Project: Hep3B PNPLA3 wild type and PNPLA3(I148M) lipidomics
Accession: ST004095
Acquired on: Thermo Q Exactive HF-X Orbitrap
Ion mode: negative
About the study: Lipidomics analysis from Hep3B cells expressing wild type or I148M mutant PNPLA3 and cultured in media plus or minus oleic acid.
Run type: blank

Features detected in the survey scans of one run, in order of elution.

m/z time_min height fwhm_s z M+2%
656.885 5.32 1.1e4 16 - -
213.077 5.35 6.4e3 7 - -
217.112 5.37 8.5e3 27 - -
396.891 5.37 8.4e3 14 - -
628.875 5.40 9.8e3 34 - -
670.863 5.40 9.6e3 7 - -
387.103 5.42 1.3e4 56 - -
634.893 5.42 8.8e3 9 - -
466.900 5.42 7.8e3 6 - -
236.141 5.42 7.7e3 13 - -
243.196 5.42 7.0e3 7 - -
718.857 5.43 1.1e4 4 - -
488.893 5.43 1.0e4 12 - -
692.856 5.43 9.5e3 13 - -
399.184 5.45 1.1e4 22 - -
294.982 5.45 1.1e4 19 - -
290.942 5.45 9.6e3 34 - -
255.233 5.45 8.8e3 16 - -
262.976 5.45 7.2e3 10 - -
332.922 5.45 6.6e3 4 - -
272.861 5.46 8.4e3 16 - -
325.201 5.48 6.8e3 9 - -
761.603 5.49 1.2e4 34 - -
239.129 5.49 1.2e4 43 - -
214.494 5.51 2.8e4 23 - -
473.283 5.51 1.1e4 45 - -
227.982 5.51 1.1e4 18 - -
213.911 5.51 1.0e4 14 - -
213.149 5.51 9.5e3 10 - -
712.840 5.53 1.1e4 15 - -
298.958 5.53 8.4e3 7 - -
221.082 5.54 1.2e4 10 - -
389.120 5.54 8.7e3 5 - -
436.949 5.54 8.0e3 11 - -
343.995 5.56 7.5e3 9 - -
261.099 5.57 9.4e3 16 - -
862.594 5.57 9.4e3 22 - -
673.323 5.57 7.8e3 8 - -
309.172 5.60 7.8e3 7 - -
204.940 5.62 9.9e3 10 - -
502.026 5.62 9.4e3 12 - -
333.095 5.64 1.1e4 22 - -
285.909 5.64 1.1e4 10 - -
299.150 5.64 8.0e3 8 - -
378.984 5.64 7.9e3 8 - -
692.856 5.65 1.4e4 8 - -
424.912 5.65 1.2e4 18 - -
274.088 5.65 9.1e3 13 - -
283.264 5.65 8.9e3 5 - -
280.898 5.65 7.1e3 8 - -
686.839 5.67 1.5e4 63 - -
241.108 5.67 1.3e4 68 - -
781.530 5.67 9.6e3 9 - -
332.922 5.67 8.7e3 18 - -
733.567 5.67 6.2e3 7 - -
246.093 5.68 1.1e4 42 - -
236.142 5.68 7.4e3 12 - -
472.918 5.70 9.6e3 14 - -
262.976 5.70 7.2e3 8 - -
498.918 5.72 1.5e4 89 - -
718.857 5.72 1.2e4 14 - -
656.885 5.72 9.4e3 6 - -
336.942 5.72 7.3e3 10 - -
492.899 5.73 1.3e4 45 - -
572.854 5.73 1.0e4 37 - -
396.891 5.73 6.4e3 5 - -
400.909 5.75 1.4e4 19 - -
227.129 5.75 1.0e4 8 - -
227.982 5.75 9.5e3 6 - -
204.114 5.75 9.4e3 12 - -
373.050 5.75 8.8e3 12 - -
327.218 5.75 8.6e3 7 - -
213.076 5.75 8.5e3 13 - -
260.916 5.75 7.6e3 8 - -
371.153 5.78 1.3e4 30 - -
294.982 5.80 1.1e4 8 - -
302.828 5.80 1.0e4 22 - -
325.201 5.80 9.2e3 11 - -
225.113 5.81 6.3e3 6 - -
534.888 5.83 1.1e4 47 - -
286.027 5.83 8.7e3 10 - -
482.876 5.86 1.3e4 17 - -
295.228 5.86 1.2e4 46 - -
239.129 5.86 8.3e3 13 - -
217.071 5.86 7.4e3 9 - -
566.905 5.88 1.1e4 35 - -
733.567 5.88 1.0e4 6 - -
231.087 5.88 9.1e3 9 - -
217.112 5.89 1.2e4 13 - -
389.119 5.89 1.1e4 7 - -
640.842 5.89 9.4e3 7 - -
299.186 5.89 7.3e3 9 - -
248.888 5.91 9.3e3 9 - -
530.867 5.92 1.4e4 60 - -
229.937 5.92 7.6e3 5 - -
230.986 5.94 1.2e4 61 - -
200.119 5.96 8.7e3 31 - -
598.855 5.97 1.1e4 18 - -
378.984 5.97 7.6e3 10 - -
256.955 5.99 1.3e4 17 - -
204.041 5.99 1.1e4 37 - -
235.933 5.99 9.8e3 12 - -
411.384 5.99 8.0e3 6 - -
608.893 5.99 8.0e3 10 - -
299.223 6.00 1.4e4 14 - -
425.400 6.00 1.0e4 39 - -
666.843 6.00 8.2e3 8 - -
462.880 6.02 1.4e4 103 - -
488.893 6.02 1.2e4 22 - -
424.912 6.02 1.2e4 7 - -
602.875 6.03 1.3e4 10 - -
327.180 6.03 8.9e3 17 - -
335.891 6.05 1.5e4 37 - -
394.892 6.05 1.3e4 60 - -
560.887 6.05 1.2e4 61 - -
482.877 6.05 1.0e4 4 - -
259.155 6.05 9.4e3 7 - -
241.144 6.05 8.6e3 7 - -
298.156 6.07 1.4e4 8 - -
400.909 6.10 1.4e4 22 - -
263.065 6.10 1.4e4 20 - -
371.153 6.10 1.3e4 11 - -
670.863 6.11 1.2e4 22 - -
410.315 6.13 1.4e4 18 - -
692.857 6.13 9.0e3 9 - -
472.917 6.14 1.5e4 18 - -
283.192 6.14 1.4e4 41 - -
294.982 6.14 1.1e4 17 - -
313.165 6.16 1.3e4 46 - -
566.905 6.16 1.3e4 11 - -
401.083 6.17 2.8e4 44 - -
328.128 6.17 2.1e4 49 - -
294.179 6.17 2.1e4 14 - -
540.906 6.17 1.3e4 12 - -
468.897 6.19 2.1e4 28 - -
215.138 6.19 1.9e4 29 - -
229.108 6.19 1.8e4 6 - -
311.223 6.19 1.7e4 42 - -
761.601 6.19 1.3e4 6 - -
227.129 6.19 1.2e4 27 - -
243.160 6.21 3.0e4 51 - -
265.148 6.21 2.6e4 20 - -
299.259 6.21 2.6e4 16 - -
323.122 6.21 1.8e4 10 - -
283.264 6.21 1.5e4 26 - -
608.893 6.21 1.4e4 7 - -
269.212 6.22 2.3e4 34 - -
271.192 6.22 1.9e4 29 - -
733.567 6.22 1.8e4 9 - -
234.929 6.22 1.7e4 11 - -
371.154 6.22 1.7e4 7 - -
298.156 6.22 1.6e4 9 - -
455.154 6.22 1.4e4 10 - -
229.144 6.24 2.7e4 49 - -
359.071 6.25 2.1e4 100 - -
283.192 6.25 2.0e4 37 - -
230.931 6.25 1.6e4 11 - -
213.113 6.25 1.5e4 12 - -
273.034 6.25 1.2e4 12 - -
781.530 6.27 2.4e4 42 - -
765.610 6.27 1.5e4 14 - -
315.254 6.29 2.5e4 31 - -
313.239 6.30 2.5e4 113 - -
779.531 6.30 2.2e4 43 - -
221.154 6.30 2.1e4 81 - -
530.867 6.30 1.5e4 15 - -
560.887 6.30 1.3e4 9 - -
285.207 6.32 2.7e4 35 - -
791.614 6.32 1.7e4 6 - -
297.243 6.33 2.1e4 30 - -
257.176 6.33 1.7e4 26 - -
473.283 6.35 2.2e4 65 - -
239.129 6.35 1.9e4 8 - -
744.637 6.35 1.7e4 13 - -
249.031 6.35 1.3e4 18 - -
277.145 6.37 1.8e4 27 - -
498.919 6.37 1.7e4 24 - -
400.909 6.37 1.5e4 8 - -
327.180 6.38 1.3e4 8 - -
236.105 6.40 2.2e4 43 - -
355.158 6.40 2.1e4 51 - -
536.885 6.40 2.0e4 32 - -
233.154 6.40 1.8e4 24 - -
462.880 6.40 1.5e4 6 - -
387.103 6.41 2.7e4 39 - -
411.385 6.41 1.9e4 24 - -
215.138 6.41 1.6e4 7 - -
369.338 6.41 1.5e4 20 - -
348.954 6.43 3.5e4 57 - -
858.574 6.44 2.3e4 59 - -
271.228 6.44 2.1e4 41 - -
733.567 6.44 1.9e4 19 - -
899.051 6.44 1.8e4 33 - -
368.962 6.46 3.7e4 21 - -
766.621 6.46 1.7e4 15 - -
202.939 6.49 1.6e4 23 - -
748.620 6.51 3.7e4 26 - -
410.315 6.51 1.8e4 14 - -
302.830 6.51 1.7e4 73 - -
332.922 6.51 1.6e4 17 - -
245.983 6.51 1.5e4 11 - -
295.952 6.51 1.4e4 7 - -
430.070 6.51 1.1e4 6 - -
598.856 6.52 1.5e4 14 - -
373.050 6.52 1.3e4 27 - -
213.113 6.52 1.3e4 9 - -
481.332 6.54 3.0e4 28 - -
399.184 6.54 2.8e4 104 - -
723.627 6.54 1.7e4 13 - -
534.888 6.54 1.7e4 11 - -
816.608 6.56 3.6e4 38 - -
230.986 6.56 2.0e4 56 - -
791.614 6.56 1.5e4 19 - -
248.888 6.56 1.3e4 13 - -
302.834 6.56 1.2e4 7 - -
430.929 6.57 2.3e4 53 - -
744.636 6.57 1.7e4 20 - -
257.139 6.59 1.3e4 12 - -
602.876 6.60 1.4e4 21 - -
717.612 6.63 3.0e4 57 - -
280.055 6.65 1.5e4 9 - -
229.007 6.65 1.4e4 8 - -
297.244 6.66 1.8e4 48 - -
243.124 6.66 1.7e4 58 - -
673.320 6.66 1.3e4 10 - -
294.982 6.70 1.6e4 25 - -
256.955 6.70 1.3e4 10 - -
271.192 6.70 1.2e4 6 - -
498.918 6.71 1.4e4 12 - -
227.982 6.73 2.1e4 61 - -
371.153 6.73 1.6e4 22 - -
257.176 6.73 1.6e4 65 - -
481.463 6.73 1.0e4 7 - -
269.212 6.74 1.8e4 68 - -
298.957 6.74 1.5e4 16 - -
239.129 6.74 1.2e4 34 - -
999.044 6.76 1.7e4 28 - -
245.983 6.76 1.7e4 10 - -
206.942 6.76 1.3e4 7 - -
383.353 6.76 1.3e4 18 - -
862.595 6.77 3.1e4 56 - -
215.092 6.77 1.8e4 73 - -
229.108 6.77 1.4e4 82 - -
311.223 6.77 1.4e4 8 - -
204.956 6.77 1.3e4 4 - -
249.033 6.77 1.3e4 29 - -
343.995 6.77 1.2e4 11 - -
299.186 6.77 1.2e4 7 - -
277.145 6.79 1.8e4 18 - -
1067.031 6.79 1.7e4 14 - -
692.856 6.79 1.6e4 62 - -
540.905 6.79 1.5e4 8 - -
790.632 6.81 2.0e4 51 - -
462.880 6.81 1.8e4 45 - -
482.877 6.81 1.8e4 53 - -
204.041 6.81 1.1e4 9 - -
888.621 6.81 9.4e3 9 - -
400.909 6.82 1.8e4 60 - -
492.899 6.82 1.5e4 45 - -
765.610 6.84 2.1e4 40 - -
297.162 6.84 1.5e4 8 - -
761.603 6.84 1.4e4 6 - -
534.888 6.84 1.4e4 42 - -
649.126 6.84 1.3e4 6 - -
733.566 6.85 1.8e4 34 - -
215.138 6.85 1.4e4 17 - -
394.892 6.85 1.4e4 23 - -
560.887 6.85 1.3e4 8 - -
213.077 6.85 1.0e4 8 - -
699.605 6.87 1.6e4 13 - -
332.922 6.87 9.1e3 8 - -
214.499 6.89 3.6e4 12 - -
468.897 6.89 1.8e4 18 - -
355.322 6.89 1.2e4 10 - -
530.867 6.90 1.4e4 39 - -
604.872 6.93 1.8e4 30 - -
404.930 6.95 1.4e4 10 - -
298.157 6.95 9.9e3 7 - -
280.055 6.96 1.7e4 53 - -
263.065 6.96 1.6e4 20 - -
273.034 6.96 1.5e4 6 - -
1112.043 6.96 1.2e4 8 - -
242.921 6.96 1.1e4 30 - -
781.530 6.98 1.9e4 17 - -
436.949 6.98 1.3e4 11 - -
888.621 6.98 1.3e4 11 - -
271.155 6.98 9.7e3 7 - -
311.223 7.01 1.4e4 19 - -
540.905 7.01 1.1e4 8 - -
723.627 7.01 9.3e3 8 - -
424.912 7.02 1.3e4 17 - -
455.154 7.04 1.6e4 8 - -
779.531 7.04 1.4e4 13 - -
215.138 7.04 1.3e4 64 - -
330.036 7.04 1.0e4 12 - -
857.571 7.06 3.6e4 12 - -
644.852 7.06 2.3e4 64 - -
761.603 7.07 1.6e4 9 - -
404.929 7.07 1.2e4 8 - -
242.498 7.09 3.5e4 10 - -
466.900 7.09 1.2e4 13 - -
227.129 7.09 1.0e4 4 - -
1044.055 7.10 1.6e4 20 - -
206.942 7.10 1.0e4 8 - -
245.983 7.12 1.7e4 24 - -
472.917 7.12 1.5e4 29 - -
273.034 7.12 1.2e4 9 - -
212.881 7.13 1.6e4 29 - -
313.165 7.13 1.4e4 50 - -
315.116 7.13 1.2e4 16 - -
472.082 7.13 9.3e3 6 - -
283.264 7.15 1.9e4 28 - -
410.315 7.15 1.8e4 51 - -
221.082 7.15 1.3e4 9 - -
309.172 7.15 9.7e3 6 - -
332.922 7.16 1.3e4 30 - -
243.953 7.16 1.1e4 4 - -
204.041 7.16 1.1e4 12 - -
229.008 7.18 1.3e4 43 - -
560.887 7.18 1.2e4 10 - -
203.941 7.18 9.4e3 10 - -
566.905 7.19 1.3e4 14 - -
246.093 7.19 9.4e3 19 - -
383.190 7.21 2.7e4 88 - -
323.122 7.21 1.6e4 56 - -
572.854 7.21 1.3e4 15 - -
676.880 7.21 1.0e4 9 - -
299.223 7.22 1.3e4 8 - -
214.497 7.24 3.4e4 23 - -
271.155 7.24 1.5e4 11 - -
754.827 7.24 1.1e4 9 - -
774.645 7.25 2.0e4 56 - -
239.129 7.25 1.5e4 18 - -
302.828 7.25 1.4e4 11 - -
336.942 7.25 1.3e4 9 - -
213.113 7.25 1.2e4 22 - -
779.531 7.25 1.1e4 7 - -
271.192 7.25 9.5e3 10 - -
213.077 7.27 8.0e3 11 - -
367.906 7.29 1.1e4 6 - -
454.435 7.30 8.6e3 7 - -
858.574 7.32 1.8e4 37 - -
420.907 7.32 8.6e3 6 - -
274.088 7.33 1.3e4 39 - -
488.000 7.33 1.3e4 32 - -
1044.055 7.33 1.1e4 8 - -
842.632 7.35 3.2e4 30 - -
887.619 7.35 2.1e4 52 - -
369.338 7.35 2.1e4 111 - -
273.034 7.35 1.4e4 28 - -
335.891 7.35 1.3e4 23 - -
1212.038 7.36 1.2e4 5 - -
294.982 7.36 1.1e4 7 - -
999.045 7.38 1.4e4 17 - -
333.095 7.38 1.2e4 22 - -
302.829 7.39 1.5e4 44 - -
602.876 7.39 1.4e4 11 - -
285.909 7.39 1.3e4 23 - -
424.912 7.39 1.1e4 6 - -
670.863 7.39 1.0e4 8 - -
248.888 7.41 1.1e4 13 - -
634.892 7.41 9.4e3 10 - -
765.611 7.42 1.4e4 17 - -
207.931 7.45 3.1e4 17 - -
303.914 7.45 2.5e4 6 - -
779.530 7.45 9.8e3 6 - -
385.939 7.45 8.5e3 12 - -
1046.070 7.47 1.4e4 34 - -
230.904 7.47 1.4e4 13 - -
540.906 7.47 1.3e4 28 - -
394.892 7.47 1.2e4 7 - -
226.985 7.47 9.3e3 7 - -
871.185 7.48 3.0e4 4 1 66
504.937 7.48 1.5e4 19 - -
227.129 7.48 1.3e4 16 - -
781.530 7.48 1.3e4 7 - -
398.372 7.48 1.1e4 15 - -
761.603 7.48 9.7e3 10 - -
294.180 7.50 1.7e4 87 - -
404.930 7.51 1.3e4 49 - -
1112.039 7.51 1.3e4 8 - -
215.005 7.51 9.1e3 5 - -
204.041 7.53 1.4e4 15 - -
257.939 7.53 1.2e4 14 - -
454.435 7.53 1.1e4 8 - -
204.114 7.53 7.2e3 14 - -
1143.044 7.54 2.9e4 51 - -
440.419 7.54 1.1e4 8 - -
618.852 7.56 1.9e4 12 - -
245.984 7.56 1.5e4 23 - -
302.835 7.56 8.5e3 12 - -
294.982 7.57 1.4e4 60 - -
373.050 7.57 1.3e4 33 - -
212.881 7.59 1.6e4 65 - -
241.108 7.59 1.3e4 49 - -
424.912 7.59 1.2e4 15 - -
327.218 7.59 9.8e3 7 - -
634.893 7.59 9.5e3 9 - -
248.889 7.59 8.9e3 11 - -
287.223 7.59 8.0e3 9 - -
